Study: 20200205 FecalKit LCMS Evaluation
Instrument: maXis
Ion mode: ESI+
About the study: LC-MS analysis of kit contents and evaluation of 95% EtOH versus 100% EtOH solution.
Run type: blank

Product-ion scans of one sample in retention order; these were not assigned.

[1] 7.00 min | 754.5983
165.072:8 255.194:30 313.262:25 314.262:11 692.570:17 694.581:29 695.581:20 696.599:13 752.586:41 754.600:100

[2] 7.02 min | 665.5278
270.268:6 312.282:13 506.507:6 523.474:11 524.501:100 525.501:39 526.511:9 663.488:6 663.583:6 665.523:26

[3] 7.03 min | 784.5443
184.059:6 294.266:4 298.270:5 312.275:8 506.490:7 522.491:6 524.502:100 525.504:33 526.494:8 784.538:11

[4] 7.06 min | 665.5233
294.266:10 312.281:12 495.471:7 524.499:100 525.499:44 526.504:12 622.473:6 662.583:12 663.581:7 665.526:40

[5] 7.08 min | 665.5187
252.253:7 312.281:16 506.482:7 522.493:7 523.480:8 524.436:9 524.500:100 525.505:33 663.608:7 665.516:46

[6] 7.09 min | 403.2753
158.977:9 180.083:10 203.085:8 224.057:8 266.865:9 285.121:8 355.043:10 369.998:9 401.226:12 403.274:100

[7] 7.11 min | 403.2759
109.075:9 111.091:10 136.907:11 166.846:11 170.065:12 322.959:11 341.737:17 377.997:13 401.365:12 403.276:100

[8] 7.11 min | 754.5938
147.093:13 255.196:47 313.267:32 537.464:16 676.565:27 677.562:13 694.577:70 695.581:13 752.585:29 754.600:100

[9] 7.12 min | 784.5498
124.975:5 184.059:6 270.266:9 294.268:7 298.268:5 312.277:8 488.485:6 506.495:10 524.503:100 525.504:35

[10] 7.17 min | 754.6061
161.108:22 253.175:23 255.201:100 313.259:80 676.555:30 677.575:28 694.576:96 695.580:52 696.573:30 752.577:26

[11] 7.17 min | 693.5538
254.264:6 394.206:6 524.496:7 550.529:7 552.530:100 553.531:38 554.549:10 674.532:7 678.577:17 693.557:14

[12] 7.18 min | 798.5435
266.267:3 308.287:3 326.291:3 327.295:3 520.506:5 536.500:10 537.503:5 538.516:100 539.521:35 540.523:7

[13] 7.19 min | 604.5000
123.979:17 334.231:14 348.245:82 349.243:26 352.242:21 366.257:100 367.255:19 368.262:15 586.485:38 604.493:74

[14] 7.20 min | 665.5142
252.251:13 270.262:10 312.275:22 382.335:13 506.483:10 524.498:100 525.502:62 526.506:12 663.512:10 665.521:24

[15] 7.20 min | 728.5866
145.077:16 159.096:17 161.112:23 255.190:43 299.243:33 440.277:20 511.453:22 650.549:39 668.560:61 728.581:100

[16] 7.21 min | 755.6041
178.101:18 255.197:49 313.258:16 676.569:25 694.580:52 695.581:17 696.590:20 736.593:18 752.585:33 755.606:100

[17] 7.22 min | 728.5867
122.076:19 173.113:16 255.196:55 299.250:27 440.271:21 668.557:42 669.583:22 670.566:18 710.568:28 728.588:100

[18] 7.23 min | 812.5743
264.257:8 308.281:9 326.292:9 535.523:8 550.512:18 552.531:100 553.539:38 554.512:9 554.540:14 812.570:10

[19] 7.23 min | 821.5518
99.054:20 197.064:22 283.002:72 346.254:21 560.504:100 566.553:70 660.422:23 818.036:19 818.497:22 818.556:20

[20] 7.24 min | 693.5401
266.270:8 308.281:9 326.292:9 522.522:10 524.512:20 550.517:12 551.533:14 552.534:100 553.536:24 678.582:20

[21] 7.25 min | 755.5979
255.198:56 313.259:49 537.464:25 694.582:74 695.581:31 696.586:31 736.585:28 752.573:32 753.589:31 755.603:100

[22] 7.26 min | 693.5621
161.111:7 255.193:8 306.264:7 326.298:11 524.505:15 552.534:100 553.535:32 678.590:25 679.584:8 693.555:17

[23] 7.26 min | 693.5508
306.266:7 522.519:6 524.505:12 534.523:6 552.533:100 553.539:33 554.534:6 678.588:13 691.552:6 693.556:24

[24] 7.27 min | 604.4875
252.255:15 334.233:30 348.249:100 349.249:29 352.244:17 366.260:77 367.264:33 445.261:16 586.490:35 587.496:37

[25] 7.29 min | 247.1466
83.055:3 120.053:3 124.060:100 125.068:12 141.067:4 148.063:15 149.072:3 165.089:8 176.103:3 207.116:4

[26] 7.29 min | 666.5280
294.263:5 506.478:5 523.474:5 524.501:100 525.502:36 652.566:6 663.497:9 664.502:6 664.605:6 666.527:10

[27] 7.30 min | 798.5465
312.275:4 326.294:3 520.517:5 536.502:11 537.505:7 538.517:100 539.521:33 540.526:10 556.544:3 798.554:10

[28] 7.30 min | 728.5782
184.058:16 255.197:15 299.240:27 440.276:23 511.448:20 650.548:25 668.556:32 669.557:21 710.586:16 728.587:100

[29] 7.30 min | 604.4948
123.981:15 334.230:28 348.245:62 349.252:11 366.261:100 367.264:24 562.391:11 586.488:27 587.489:17 604.502:66

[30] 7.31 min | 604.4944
123.978:28 132.044:16 348.247:58 349.250:18 352.257:14 366.259:100 367.265:17 586.480:17 587.501:22 604.488:58

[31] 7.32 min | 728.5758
147.093:13 149.071:14 165.070:18 254.134:13 255.196:28 256.199:13 299.244:48 511.450:15 668.557:29 728.583:100

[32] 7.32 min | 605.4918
123.981:12 266.269:11 348.244:36 349.250:26 352.239:13 366.260:100 367.263:20 562.396:11 586.491:15 605.494:23

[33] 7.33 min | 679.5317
294.268:18 509.485:16 509.528:9 510.488:11 536.497:18 538.518:100 539.518:63 540.521:10 677.517:13 679.540:32

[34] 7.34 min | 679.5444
508.504:9 509.488:8 510.486:7 536.499:8 537.500:6 538.516:100 539.524:31 540.518:8 677.510:10 679.539:21

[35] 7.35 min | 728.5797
173.111:16 255.194:36 299.246:38 300.253:11 440.267:29 650.548:14 668.560:33 670.572:11 710.582:13 728.591:100

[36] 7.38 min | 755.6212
161.072:18 161.112:25 255.194:46 313.263:34 454.293:29 694.579:100 695.578:28 696.585:27 736.597:20 752.579:28

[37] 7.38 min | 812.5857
264.254:11 308.283:16 326.297:15 534.555:8 549.495:5 550.518:16 552.532:100 553.534:59 554.529:12 810.558:6

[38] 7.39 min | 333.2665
139.079:13 217.026:19 280.253:14 291.882:14 300.718:12 308.874:13 313.264:16 331.181:18 331.245:20 333.268:100

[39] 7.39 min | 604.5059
123.978:15 266.268:12 348.249:62 349.253:21 352.243:16 366.261:100 367.267:26 586.486:29 587.488:22 604.503:41

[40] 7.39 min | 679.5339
252.249:8 508.512:14 509.492:9 520.507:8 536.503:11 538.522:100 539.525:41 677.515:11 677.556:10 679.541:35

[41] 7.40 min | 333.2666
82.915:7 182.137:10 200.865:7 205.024:7 214.122:7 269.101:6 291.185:7 306.124:7 331.195:7 333.268:100

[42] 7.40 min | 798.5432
184.051:4 326.292:6 520.510:4 521.512:5 536.502:10 537.499:5 538.518:100 539.520:36 540.522:7 798.548:8

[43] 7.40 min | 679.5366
269.251:10 270.266:9 509.498:21 510.479:10 520.507:17 536.491:17 538.520:100 539.517:73 677.517:17 679.533:50

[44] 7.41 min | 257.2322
80.917:20 85.072:8 89.028:24 98.932:9 103.046:9 129.063:8 187.153:12 200.073:10 219.191:10 257.234:100

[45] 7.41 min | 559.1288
175.132:4 227.026:5 279.267:5 301.201:5 373.095:9 429.347:5 557.276:5 557.328:5 557.536:6 559.130:100

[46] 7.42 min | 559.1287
163.987:1 208.015:2 224.046:2 225.043:3 265.122:1 301.049:2 301.202:3 371.092:1 373.084:2 559.129:100

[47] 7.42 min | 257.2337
83.054:5 85.070:17 89.029:13 101.035:4 103.048:18 111.052:5 125.073:11 143.029:5 153.883:6 257.233:100

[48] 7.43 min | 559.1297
163.996:2 223.058:2 225.037:2 267.998:2 287.003:2 297.066:2 301.201:2 329.156:2 373.089:4 559.130:100

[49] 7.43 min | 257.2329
83.052:5 85.070:7 87.056:5 89.030:9 103.046:7 111.053:9 117.064:9 177.128:5 215.174:8 257.234:100

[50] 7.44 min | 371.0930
91.027:22 179.083:21 222.953:20 267.000:20 283.017:24 285.000:36 324.310:18 355.061:100 356.058:24 369.425:16

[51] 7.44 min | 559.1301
151.051:3 207.012:3 219.054:4 301.205:6 323.293:4 372.103:4 374.100:4 447.346:4 556.333:4 559.127:100

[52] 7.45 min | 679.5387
313.275:6 508.506:8 509.488:9 510.491:9 520.505:7 536.506:11 538.519:100 539.520:29 540.519:10 679.538:30

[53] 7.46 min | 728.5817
121.075:14 159.096:12 173.114:14 255.195:35 299.249:43 440.279:27 650.546:18 668.563:58 669.557:32 728.584:100

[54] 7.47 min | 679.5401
312.285:9 508.499:8 520.510:6 536.492:8 537.499:12 538.517:100 539.517:38 540.524:11 676.562:6 679.545:30

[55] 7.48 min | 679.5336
294.268:4 312.277:7 508.496:7 518.475:4 536.503:11 538.517:100 539.519:33 540.519:4 677.518:6 679.540:32

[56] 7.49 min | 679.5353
312.276:9 508.499:7 510.488:7 520.507:19 536.504:11 538.516:100 539.521:52 540.532:7 677.515:13 679.541:24

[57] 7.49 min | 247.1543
83.028:2 98.954:3 113.042:2 124.061:100 125.061:3 148.064:12 165.092:4 194.119:2 202.108:3 206.125:3

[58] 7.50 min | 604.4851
105.969:8 123.981:13 256.250:6 319.178:6 348.247:53 349.255:10 352.245:12 366.259:100 367.262:16 586.490:12

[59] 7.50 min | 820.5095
283.003:100 313.267:34 335.269:58 347.832:29 348.279:46 558.488:43 560.503:81 562.503:51 566.549:51 818.519:38

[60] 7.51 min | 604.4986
163.985:8 256.257:9 334.227:8 348.249:57 352.233:12 366.260:100 367.256:10 586.495:12 587.483:19 604.496:53
